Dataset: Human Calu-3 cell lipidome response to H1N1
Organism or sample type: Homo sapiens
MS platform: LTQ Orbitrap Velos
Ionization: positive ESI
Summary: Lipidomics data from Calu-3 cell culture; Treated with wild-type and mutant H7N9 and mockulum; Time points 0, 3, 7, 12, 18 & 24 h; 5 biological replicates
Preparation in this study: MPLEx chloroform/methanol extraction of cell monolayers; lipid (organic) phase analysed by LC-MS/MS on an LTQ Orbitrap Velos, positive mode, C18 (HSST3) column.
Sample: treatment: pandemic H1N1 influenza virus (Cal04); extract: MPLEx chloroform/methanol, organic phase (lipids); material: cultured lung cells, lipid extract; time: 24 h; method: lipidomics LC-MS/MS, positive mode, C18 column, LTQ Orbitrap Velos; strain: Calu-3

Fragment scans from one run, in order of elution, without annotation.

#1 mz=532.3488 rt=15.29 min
- >70%: 375.167, 431.229
- 10-30%: 487.290
- <10%: 319.106, 532.347

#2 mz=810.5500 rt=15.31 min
- >70%: 133.084
- 30-70%: 207.996, 247.203, 291.228
- 10-30%: 121.063, 131.069, 147.079, 165.089, 177.110, 603.527
- <10%: 117.090, 120.965, 149.094, 175.094, 191.104, 209.115, 273.218, 625.509

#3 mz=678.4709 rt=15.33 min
- >70%: 133.084, 291.229
- 30-70%: 247.203
- 10-30%: 121.063, 147.079, 165.089, 177.110
- <10%: 131.069, 135.079, 149.094, 163.110, 175.094, 191.104, 193.119, 209.115, 273.218, 289.250, 317.243

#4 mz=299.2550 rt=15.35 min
- >70%: 91.053, 92.057
- 30-70%: 194.102, 206.102, 207.105
- 10-30%: 105.032, 182.102, 183.105, 193.099, 195.105, 220.117, 221.120, 253.192, 271.076, 282.141
- <10%: 93.060, 130.072, 168.087

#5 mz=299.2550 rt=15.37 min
- >70%: 221.040
- 30-70%: 220.058, 281.288
- 10-30%: 182.160, 199.089, 253.174
- <10%: 91.102, 169.077, 181.017, 183.177, 194.106, 195.051, 206.143, 207.157, 219.184, 240.164, 263.235, 282.320

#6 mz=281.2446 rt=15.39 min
- >70%: 263.187
- 30-70%: 245.290
- <10%: 87.006, 107.131, 111.140, 125.110, 137.052, 149.101, 161.193, 171.088, 189.156, 203.224, 207.095, 211.022, 221.230, 233.086, 237.267, 249.900

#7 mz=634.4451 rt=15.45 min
- >70%: 133.084, 291.229
- 30-70%: 247.203
- 10-30%: 121.063, 147.079, 165.089, 177.110, 209.115
- <10%: 95.084, 131.069, 149.094, 163.110, 167.104, 191.105, 193.120, 211.128, 273.218, 335.253

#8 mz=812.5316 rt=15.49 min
- >70%: 795.550
- 30-70%: 207.946, 605.625, 627.643, 714.675, 725.619
- <10%: 292.361, 353.164, 454.339, 469.365, 498.250, 526.229, 598.412, 707.564, 734.365, 751.780, 791.188, 794.732

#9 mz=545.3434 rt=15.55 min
- >70%: 527.404
- 30-70%: 214.995, 483.973, 486.320, 500.129, 514.878, 528.392
- 10-30%: 255.839, 325.108, 337.104, 353.214, 371.272, 379.287, 467.254, 485.401, 487.421, 489.258, 534.095

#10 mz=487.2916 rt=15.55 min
- >70%: 375.168
- 10-30%: 319.106, 431.229

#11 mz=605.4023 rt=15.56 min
- >70%: 95.085, 265.249
- 30-70%: 97.100, 109.100, 111.116, 121.100, 123.115, 135.115, 267.265
- 10-30%: 107.084, 137.131, 149.131, 151.146, 247.239
- <10%: 93.069, 155.008, 165.162, 249.255

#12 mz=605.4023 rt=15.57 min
- >70%: 547.424
- 10-30%: 546.426
- <10%: 265.301, 267.245, 531.428, 545.339, 587.413, 588.438

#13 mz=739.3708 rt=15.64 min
- >70%: 545.309
- 10-30%: 253.082, 679.308, 721.481
- <10%: 194.924, 467.109, 473.223, 531.323, 546.041, 566.035, 641.440, 654.389, 681.423, 686.490, 695.347, 696.357, 704.397, 720.742

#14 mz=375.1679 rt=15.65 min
- >70%: 319.106
- 30-70%: 263.044, 375.168

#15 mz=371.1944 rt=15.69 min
- >70%: 215.061
- 30-70%: 158.983
- 10-30%: 259.132, 354.987
- <10%: 101.069, 129.034, 147.009, 165.015, 211.012, 241.127, 271.180, 315.070, 328.975, 353.158

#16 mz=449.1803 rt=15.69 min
- >70%: 117.009, 243.015
- 30-70%: 147.019
- 10-30%: 149.034, 165.029, 179.045, 213.005, 361.093, 417.154
- <10%: 97.004, 159.019, 197.055, 210.989, 211.049, 215.080, 353.184, 371.194, 449.179

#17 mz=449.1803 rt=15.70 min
- >70%: 242.955
- 10-30%: 393.114, 417.155
- <10%: 146.967, 165.038

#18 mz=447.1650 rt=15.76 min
- >70%: 391.102
- 30-70%: 161.034, 335.040
- 10-30%: 179.044, 447.163
- <10%: 241.059, 259.010

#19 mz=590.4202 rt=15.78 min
- >70%: 133.084, 291.228
- 30-70%: 121.063, 165.089, 247.203
- 10-30%: 103.060, 147.079, 177.110, 209.115
- <10%: 131.069, 149.094, 163.109, 191.105, 273.218, 289.248, 335.255, 447.253, 549.211

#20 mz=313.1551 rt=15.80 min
- >70%: 105.032
- 30-70%: 209.093
- 10-30%: 91.053, 107.048, 193.099, 207.114, 217.098, 295.145, 313.155
- <10%: 117.069, 129.068, 131.048, 133.063, 167.083, 181.099, 222.101, 235.109

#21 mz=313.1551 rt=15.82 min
- >70%: 105.111, 235.066, 295.201
- 30-70%: 193.176, 207.104, 209.061
- 10-30%: 205.152, 217.126
- <10%: 91.127, 129.115, 167.131, 183.098, 184.069, 197.095, 239.121, 243.157, 257.276, 285.245

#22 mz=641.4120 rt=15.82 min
- >70%: 641.412
- 30-70%: 92.126, 132.137, 138.089, 148.166, 375.152, 465.513, 531.252, 561.218, 585.256
- 10-30%: 138.157, 283.306, 321.267, 513.969, 516.938

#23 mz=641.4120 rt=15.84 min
- >70%: 583.311, 585.277, 623.367
- 30-70%: 369.142, 464.204, 465.195, 510.148, 525.256, 543.083, 545.307, 579.289, 581.174, 582.409, 584.389, 587.518, 597.130, 605.524, 609.253

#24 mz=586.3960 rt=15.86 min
- >70%: 569.467
- 10-30%: 487.356, 526.330, 568.316
- <10%: 261.051, 415.327, 440.464, 525.349, 527.294, 528.276, 530.370, 541.848, 543.262, 546.341, 567.236

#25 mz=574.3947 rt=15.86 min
- >70%: 375.168
- 30-70%: 431.229
- 10-30%: 133.085, 487.293
- <10%: 109.064, 110.067, 121.063, 128.106, 191.131, 271.262, 389.299, 411.270, 451.658

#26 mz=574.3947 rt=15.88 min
- >70%: 487.282
- 30-70%: 556.468, 557.354, 565.327
- 10-30%: 431.290, 529.358
- <10%: 389.339, 413.241, 488.417, 496.277, 513.406, 514.204, 515.333, 530.373, 532.450, 539.349, 547.224, 555.758

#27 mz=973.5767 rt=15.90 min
- >70%: 375.168
- 30-70%: 431.229
- 10-30%: 319.105
- <10%: 487.291

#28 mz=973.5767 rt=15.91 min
- >70%: 487.273
- 30-70%: 375.165, 431.208
- 10-30%: 319.050
- <10%: 262.989

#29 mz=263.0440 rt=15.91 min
- >70%: 245.124
- 10-30%: 140.985
- <10%: 95.058, 97.082, 109.101, 153.074, 163.182, 183.054, 184.999, 203.116

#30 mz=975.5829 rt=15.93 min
- >70%: 375.168, 376.171
- 30-70%: 377.174, 431.229, 432.233
- 10-30%: 319.105, 433.236
- <10%: 263.043, 320.109, 321.111, 487.291, 488.294, 489.297

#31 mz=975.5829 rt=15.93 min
- >70%: 488.336
- 30-70%: 375.177, 376.190, 431.221, 432.280, 487.316, 489.313
- 10-30%: 319.139, 377.163, 433.250
- <10%: 263.100, 264.077, 320.148, 321.110

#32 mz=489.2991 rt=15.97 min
- >70%: 377.174
- 30-70%: 320.108, 321.111, 376.171
- 10-30%: 263.040, 264.048, 319.105, 375.152
- <10%: 107.972, 112.013, 148.914, 265.049, 298.327, 329.879, 429.924, 441.725, 465.285

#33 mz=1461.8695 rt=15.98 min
- >70%: 1358.020
- 30-70%: 1443.940
- 10-30%: 699.240, 730.982, 815.253, 845.530, 974.412, 1094.181, 1209.366, 1307.139, 1386.491, 1396.354, 1411.431, 1449.745
- <10%: 370.926, 401.240, 576.731, 644.438

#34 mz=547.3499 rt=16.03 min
- >70%: 375.156
- 30-70%: 133.085, 230.934, 242.234, 280.045
- 10-30%: 117.131, 149.099, 272.108, 308.723, 355.129

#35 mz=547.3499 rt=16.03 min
- >70%: 487.252, 530.470
- 10-30%: 529.515
- <10%: 299.251, 309.148, 432.393, 435.259, 488.311, 489.204, 491.180, 505.027, 531.366, 532.488

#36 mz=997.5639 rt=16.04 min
- >70%: 510.276
- 30-70%: 509.273, 511.279
- <10%: 170.926, 225.220, 332.877, 371.090, 375.162, 376.155, 415.189, 452.173, 487.283, 511.102, 764.132

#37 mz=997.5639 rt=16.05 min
- >70%: 510.263
- 30-70%: 509.240, 511.276
- 10-30%: 940.648, 941.632, 942.516
- <10%: 512.166, 551.251, 884.747, 885.526, 914.111, 939.358, 958.734, 979.741

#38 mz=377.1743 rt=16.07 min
- >70%: 265.049, 321.111
- 30-70%: 264.047, 320.109, 377.174
- 10-30%: 263.044

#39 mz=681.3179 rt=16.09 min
- >70%: 681.325
- 30-70%: 194.981
- 10-30%: 269.152, 293.119, 395.321, 435.348, 639.685, 663.433, 664.542
- <10%: 276.916, 283.858, 291.186, 401.166, 477.363, 535.511, 581.352

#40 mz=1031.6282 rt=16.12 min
- >70%: 975.432
- 30-70%: 919.370, 976.432
- 10-30%: 920.363
- <10%: 216.815, 221.937, 311.103, 321.293, 339.079, 542.779, 563.201, 707.909, 707.989, 923.824

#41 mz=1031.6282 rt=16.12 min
- >70%: 975.506
- 30-70%: 976.452
- 10-30%: 974.511, 1031.615
- <10%: 528.139, 529.125, 545.335, 918.857, 919.562, 920.556, 973.702, 989.927, 1013.448, 1014.389

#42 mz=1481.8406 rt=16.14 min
- >70%: 995.613, 996.655
- 10-30%: 940.646, 1425.909, 1426.992
- <10%: 512.198, 605.710, 871.789, 883.443, 939.694, 966.540, 1034.356, 1171.654, 1198.741, 1361.734, 1370.928, 1464.604, 1465.837

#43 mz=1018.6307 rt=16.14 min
- >70%: 531.254, 532.257
- <10%: 227.130, 290.229, 364.913, 375.152, 383.149, 415.496, 576.841, 628.670, 652.094, 662.178, 693.084, 765.888, 816.437, 934.187, 940.768

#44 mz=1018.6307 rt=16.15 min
- >70%: 531.262, 532.254
- <10%: 572.167, 583.279, 931.566, 963.449, 1008.928

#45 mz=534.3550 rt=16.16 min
- >70%: 377.174, 433.235
- 30-70%: 376.171, 432.233, 489.297
- 10-30%: 375.169
- <10%: 194.999, 321.110, 431.230, 488.295, 534.354

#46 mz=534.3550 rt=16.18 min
- >70%: 489.288
- 10-30%: 433.274, 488.277
- <10%: 432.282, 490.178

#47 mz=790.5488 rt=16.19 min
- >70%: 605.539
- 30-70%: 773.640
- <10%: 313.203, 429.374, 509.313, 520.275, 524.479, 553.231, 563.473, 591.385, 606.443, 692.563, 720.232, 727.245, 731.331, 753.379, 772.510, 784.151

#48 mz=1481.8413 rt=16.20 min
- >70%: 995.635
- 30-70%: 1425.814
- 10-30%: 939.549, 996.674, 1033.469, 1383.904
- <10%: 603.696, 880.875, 1013.720, 1080.684, 1230.624, 1301.591, 1312.584, 1380.424, 1394.689, 1395.915, 1414.877, 1437.741

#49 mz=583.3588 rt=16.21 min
- >70%: 525.312
- 10-30%: 473.244, 565.303
- <10%: 249.116, 341.258, 348.086, 436.325, 476.392, 520.354, 521.194, 523.400, 527.231, 549.439, 551.479, 553.224, 556.257, 566.451, 567.254

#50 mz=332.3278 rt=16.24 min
- >70%: 119.084, 332.327
- 30-70%: 212.235

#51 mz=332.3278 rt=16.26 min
- >70%: 118.994, 212.198
- 10-30%: 198.857
- <10%: 189.001, 224.878

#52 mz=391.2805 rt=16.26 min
- >70%: 149.022
- 30-70%: 161.034
- 10-30%: 179.045, 335.040
- <10%: 167.032, 193.098, 313.153

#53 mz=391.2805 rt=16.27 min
- >70%: 335.037
- 10-30%: 161.054, 195.148
- <10%: 133.109, 146.986, 169.117, 177.138, 194.200, 241.141, 265.813, 267.162, 329.230, 335.795, 350.171, 355.329, 359.109, 373.377

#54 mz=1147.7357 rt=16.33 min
- >70%: 814.357, 1035.826, 1129.790
- 30-70%: 639.372, 721.931, 737.384, 827.525, 1084.573, 1095.208, 1110.005
- 10-30%: 387.378, 531.148, 662.045, 673.092, 1048.942, 1055.451, 1103.453, 1115.088

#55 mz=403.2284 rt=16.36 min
- >70%: 329.143
- 10-30%: 273.113, 361.138, 385.031
- <10%: 343.153, 359.203, 371.180

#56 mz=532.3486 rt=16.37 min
- >70%: 195.000, 376.171, 432.232
- 30-70%: 339.285, 375.167, 488.294
- 10-30%: 431.229
- <10%: 176.990, 319.105, 320.107, 487.292

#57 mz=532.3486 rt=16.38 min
- >70%: 488.345
- 10-30%: 195.062, 432.228, 487.520
- <10%: 431.242, 515.345, 516.481

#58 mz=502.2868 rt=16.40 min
- >70%: 361.265
- 10-30%: 484.295, 485.376

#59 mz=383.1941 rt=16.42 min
- >70%: 351.242
- 10-30%: 365.261
- <10%: 117.142, 200.964, 261.313, 263.265, 271.130, 275.246, 309.191, 319.366, 322.993, 325.125, 339.291, 341.040, 366.283

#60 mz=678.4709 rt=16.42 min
- >70%: 133.084, 291.229
- 30-70%: 247.203
- 10-30%: 121.063, 147.079, 149.094, 165.089, 177.110, 209.115
- <10%: 131.069, 135.079, 163.109, 167.105, 175.094, 184.071, 191.104, 193.119, 273.217

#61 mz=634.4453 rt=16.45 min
- >70%: 133.084, 291.228
- 30-70%: 247.202
- 10-30%: 121.063, 147.079, 165.089, 177.110
- <10%: 131.069, 149.094, 163.110, 175.095, 191.104, 193.120, 209.114, 211.130, 273.218, 289.249, 335.254

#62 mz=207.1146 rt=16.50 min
- >70%: 91.053
- 30-70%: 129.068, 207.114

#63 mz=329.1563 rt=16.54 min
- >70%: 187.109
- 30-70%: 98.983, 268.260
- 10-30%: 133.063, 209.093, 269.187
- <10%: 91.053, 105.032, 105.069, 117.069, 174.990, 176.987, 195.034, 199.109, 203.045, 213.124, 227.141

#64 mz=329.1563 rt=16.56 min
- >70%: 187.079, 253.077
- 30-70%: 251.037, 268.315, 269.190, 273.110, 311.272
- 10-30%: 207.161, 209.051
- <10%: 131.116, 133.083, 174.960, 176.994, 203.162, 208.175, 213.227, 233.229, 285.130

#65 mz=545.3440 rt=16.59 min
- >70%: 485.225, 527.420
- 30-70%: 184.067, 526.429
- 10-30%: 185.088, 487.276, 499.274, 528.520, 545.352
- <10%: 289.276, 311.146, 335.348, 369.382, 397.436, 453.357, 488.280, 489.235, 500.218

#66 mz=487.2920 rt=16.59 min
- >70%: 375.167
- 10-30%: 319.105, 431.229
- <10%: 135.019

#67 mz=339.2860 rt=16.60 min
- >70%: 339.285
- 10-30%: 95.085, 97.100, 121.100, 135.115, 283.142
- <10%: 93.069, 107.084, 109.100, 111.079, 111.116, 123.115, 139.110, 149.131, 153.125, 163.146, 247.239, 265.249

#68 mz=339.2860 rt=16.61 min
- >70%: 265.277, 283.096
- 30-70%: 247.268, 321.236
- 10-30%: 109.080, 121.037, 135.116, 149.068, 163.171
- <10%: 107.048, 111.043, 123.142, 125.112, 137.158, 151.160, 191.235, 303.270, 322.123

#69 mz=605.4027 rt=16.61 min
- >70%: 95.084, 109.100, 265.249
- 30-70%: 97.100, 111.116, 121.100, 123.115, 135.115, 267.265
- 10-30%: 107.084, 137.131, 149.131, 151.146, 153.125, 165.162, 247.238
- <10%: 93.069, 249.255

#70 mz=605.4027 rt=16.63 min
- >70%: 547.313
- 10-30%: 546.359
- <10%: 265.311, 267.235, 509.356, 520.160, 545.294, 569.351, 570.447, 587.390, 588.413, 595.908

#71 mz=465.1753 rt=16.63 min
- >70%: 331.126
- 30-70%: 377.087, 433.149
- 10-30%: 117.009, 175.013, 181.024, 321.025, 369.178, 387.188
- <10%: 147.019, 227.044, 231.075, 270.239, 275.065, 283.106, 313.116, 347.076, 447.163

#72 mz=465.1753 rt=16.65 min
- >70%: 433.122
- 30-70%: 387.164
- 10-30%: 409.075
- <10%: 331.198, 377.165

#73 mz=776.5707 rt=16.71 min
- >70%: 133.084
- 30-70%: 184.071
- 10-30%: 177.110
- <10%: 113.131, 126.149, 131.068, 175.093, 176.036, 190.241, 202.204, 232.852, 234.953, 336.671, 469.253, 523.855, 554.562

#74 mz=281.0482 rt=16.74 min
- >70%: 263.188
- 10-30%: 225.222, 262.256, 264.277
- <10%: 105.058, 110.146, 121.102, 123.167, 135.057, 163.171, 165.131, 169.034, 179.080, 199.217, 218.184, 237.117, 239.267, 250.273
